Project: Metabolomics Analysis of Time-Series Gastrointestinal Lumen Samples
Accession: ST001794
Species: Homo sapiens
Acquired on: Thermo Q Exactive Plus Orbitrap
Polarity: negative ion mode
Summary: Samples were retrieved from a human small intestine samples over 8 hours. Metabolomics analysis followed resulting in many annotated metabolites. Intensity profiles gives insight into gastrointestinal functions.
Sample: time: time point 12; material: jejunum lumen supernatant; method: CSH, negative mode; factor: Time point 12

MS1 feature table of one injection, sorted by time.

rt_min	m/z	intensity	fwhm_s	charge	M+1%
1.61	385.190	4.5e5	3	-	-
1.61	212.092	3.8e5	45	-	-
1.61	491.237	3.3e5	2	-	-
1.61	485.220	2.2e5	2	-	-
1.61	505.187	1.2e5	4	-	-
1.61	472.219	1.1e5	4	-	-
1.62	293.174	5.0e5	10	-	-
1.62	349.213	2.7e5	2	-	-
1.62	143.106	2.4e5	4	-	-
1.63	377.271	3.8e5	8	-	-
1.63	261.133	3.0e5	3	-	-
1.64	139.005	4.7e5	5	-	-
1.65	156.942	2.7e5	9	-	-
1.65	116.024	9.9e4	4	-	-
1.65	174.952	7.6e5	10	-	-
1.65	137.026	4.2e5	9	-	-
1.65	234.974	2.9e5	21	-	-
1.65	311.167	1.6e5	4	-	-
1.65	213.134	1.6e5	14	-	-
1.65	218.005	1.4e5	3	-	-
1.65	662.362	1.4e5	2	-	-
1.65	140.981	1.2e5	6	-	-
1.66	569.363	7.3e5	5	-	-
1.66	411.229	6.9e5	2	1	28
1.66	361.258	4.9e5	3	1	15
1.66	325.183	2.2e5	3	-	-
1.66	487.181	2.2e5	3	-	-
1.66	254.960	1.9e5	9	-	-
1.66	220.019	1.7e5	2	-	-
1.66	202.986	1.5e5	7	-	-
1.66	518.284	1.5e5	2	-	-
1.66	421.258	1.2e5	2	-	-
1.67	409.203	6.7e5	3	1	31
1.68	315.232	2.4e5	2	-	-
1.68	178.943	1.6e5	8	-	-
1.68	262.020	1.4e5	4	-	-
1.69	427.180	7.0e5	4	1	26
1.69	507.440	6.3e5	3	1	34
1.69	353.195	6.1e5	4	-	-
1.69	176.948	5.5e5	11	-	-
1.69	321.203	4.5e5	4	-	-
1.69	529.421	4.0e5	2	1	47
1.69	155.945	2.9e5	9	-	-
1.69	490.279	2.0e5	4	-	-
1.69	210.058	1.9e5	6	-	-
1.69	341.268	5.0e5	4	1	16
1.69	417.222	3.4e5	4	-	-
1.69	585.490	3.0e5	4	1	59
1.69	211.226	2.8e5	2	-	-
1.69	244.063	2.7e5	9	-	-
1.69	311.175	2.7e5	3	-	-
1.69	605.477	1.8e5	4	-	-
1.69	141.981	1.3e5	4	-	-
1.70	210.930	4.6e5	8	-	-
1.70	299.221	2.3e5	4	-	-
1.70	375.211	1.8e5	2	-	-
1.70	171.137	1.5e5	6	-	-
1.71	234.919	2.5e5	9	-	-
1.71	156.996	2.1e5	8	-	-
1.71	279.232	1.5e5	2	-	-
1.71	299.005	1.4e5	6	-	-
1.71	232.923	9.4e5	9	-	-
1.71	389.226	3.9e5	3	-	-
1.71	388.233	3.1e5	3	-	-
1.72	397.257	4.3e5	4	-	-
1.72	335.076	1.6e5	7	-	-
1.72	633.362	1.6e5	4	-	-
1.72	438.297	1.3e5	3	-	-
1.72	236.970	1.3e5	8	-	-
1.73	232.978	3.7e5	9	-	-
1.73	314.926	2.4e5	4	-	-
1.73	288.907	1.9e5	6	-	-
1.73	233.923	1.9e5	3	-	-
1.74	212.126	7.3e5	3	-	-
1.74	307.227	4.0e5	4	-	-
1.74	173.956	4.0e5	9	-	-
1.74	200.948	1.3e5	8	-	-
1.74	212.045	1.2e5	4	-	-
1.74	208.933	1.1e6	8	-	-
1.74	286.911	3.8e5	7	-	-
1.74	202.944	3.2e5	8	-	-
1.74	292.890	2.0e5	4	-	-
1.74	116.927	1.5e5	8	-	-
1.74	374.893	1.4e5	5	-	-
1.74	157.085	1.4e5	1	-	-
1.74	292.945	1.3e5	4	-	-
1.74	144.973	1.3e5	5	-	-
1.74	175.951	1.3e5	3	-	-
1.74	159.974	1.0e5	4	-	-
1.74	226.089	1.0e5	9	-	-
1.75	212.089	6.3e5	29	-	-
1.75	331.266	5.9e5	10	1	28
1.75	142.977	3.7e5	10	-	-
1.75	606.376	3.6e5	3	-	-
1.75	184.042	3.2e5	10	-	-
1.75	215.003	3.2e5	8	-	-
1.75	397.203	2.3e5	2	-	-
1.75	504.313	2.3e5	3	-	-
1.75	166.031	2.1e5	9	-	-
1.75	213.135	1.5e5	6	-	-
1.75	469.264	1.4e5	5	-	-
1.75	445.220	1.4e5	2	-	-
1.75	240.869	1.2e5	3	-	-
1.75	201.024	1.2e5	8	-	-
1.76	261.133	5.7e5	3	-	-
1.76	368.245	3.7e5	13	-	-
1.76	650.363	3.0e5	2	-	-
1.76	494.323	3.0e5	3	-	-
1.76	124.967	2.0e5	9	-	-
1.76	505.373	9.9e4	1	-	-
1.77	554.344	9.8e5	4	1	29
1.77	544.315	1.5e5	2	-	-
1.77	447.217	4.0e5	3	-	-
1.77	451.281	3.1e5	3	-	-
1.78	812.578	7.3e5	2	1	44
1.79	301.782	1.0e6	4	-	-
1.79	461.220	4.3e5	4	-	-
1.79	466.292	3.3e5	2	-	-
1.80	488.282	8.5e5	5	-	-
1.80	259.242	6.8e5	3	-	-
1.80	481.187	2.0e5	3	-	-
1.80	363.187	1.5e5	5	-	-
1.81	304.692	1.0e6	4	-	-
1.81	711.456	5.6e5	3	-	-
1.81	151.868	2.7e5	2	-	-
1.81	955.672	2.6e5	2	-	-
1.81	342.208	2.1e5	3	-	-
1.81	304.208	9.3e5	5	-	-
1.81	325.213	5.1e5	4	-	-
1.82	340.211	7.2e5	4	-	-
1.82	212.056	5.6e5	3	-	-
1.83	369.240	7.2e5	8	-	-
1.83	419.255	1.1e6	4	-	-
1.83	467.237	5.6e5	5	-	-
1.86	373.258	5.5e5	3	-	-
1.86	127.000	3.2e5	4	-	-
1.86	377.271	2.5e5	4	-	-
1.86	135.034	2.0e5	3	-	-
1.86	420.258	1.8e5	2	-	-
1.86	200.948	1.3e5	1	-	-
1.86	144.973	1.2e5	3	-	-
1.86	396.929	1.2e5	2	-	-
1.86	227.200	1.1e5	3	-	-
1.86	236.970	9.8e4	2	-	-
1.86	210.930	5.2e5	3	-	-
1.86	577.356	2.8e5	2	-	-
1.86	469.264	1.6e5	2	-	-
1.86	202.986	1.3e5	3	-	-
1.86	223.019	9.9e4	2	-	-
1.87	232.923	1.0e6	3	-	-
1.87	208.933	9.6e5	3	-	-
1.87	331.266	4.0e5	3	-	-
1.87	286.911	3.9e5	2	-	-
1.87	212.092	3.6e5	6	-	-
1.87	173.956	3.5e5	4	-	-
1.87	232.978	3.4e5	3	-	-
1.87	314.927	2.4e5	2	-	-
1.87	156.942	2.3e5	4	-	-
1.87	215.003	2.3e5	4	-	-
1.87	553.312	2.2e5	2	-	-
1.87	288.907	2.2e5	2	-	-
1.87	234.919	2.0e5	3	-	-
1.87	202.944	2.0e5	3	-	-
1.87	292.890	2.0e5	2	-	-
1.87	262.020	1.7e5	2	-	-
1.87	310.901	1.6e5	2	-	-
1.87	124.967	1.5e5	2	-	-
1.87	233.923	1.4e5	2	-	-
1.87	246.980	1.4e5	2	-	-
1.87	213.135	1.4e5	3	-	-
1.87	166.031	1.3e5	3	-	-
1.87	213.022	1.2e5	2	-	-
1.87	209.933	1.2e5	2	-	-
1.87	292.944	1.2e5	2	-	-
1.87	445.219	1.2e5	3	-	-
1.87	374.893	1.2e5	3	-	-
1.87	240.869	1.1e5	3	-	-
1.87	299.005	1.1e5	3	-	-
1.87	116.971	1.1e5	2	-	-
1.87	201.024	1.1e5	2	-	-
1.87	220.018	1.1e5	2	-	-
1.88	323.219	2.5e5	2	-	-
1.88	184.042	2.5e5	4	-	-
1.88	155.945	2.3e5	4	-	-
1.88	254.960	2.2e5	3	-	-
1.88	163.111	1.8e5	4	-	-
1.88	210.058	1.7e5	4	-	-
1.88	256.235	1.4e5	4	-	-
1.88	114.935	1.4e5	3	-	-
1.88	143.106	1.4e5	4	-	-
1.88	335.076	1.4e5	4	-	-
1.88	311.167	1.2e5	3	-	-
1.88	148.111	1.2e5	2	-	-
1.88	215.008	9.9e4	2	-	-
1.89	234.974	2.6e5	4	-	-
1.89	283.263	2.4e5	4	-	-
1.89	358.150	1.6e5	4	-	-
1.89	443.237	8.2e5	6	-	-
1.89	578.364	1.9e5	3	-	-
1.90	464.281	9.1e5	2	-	-
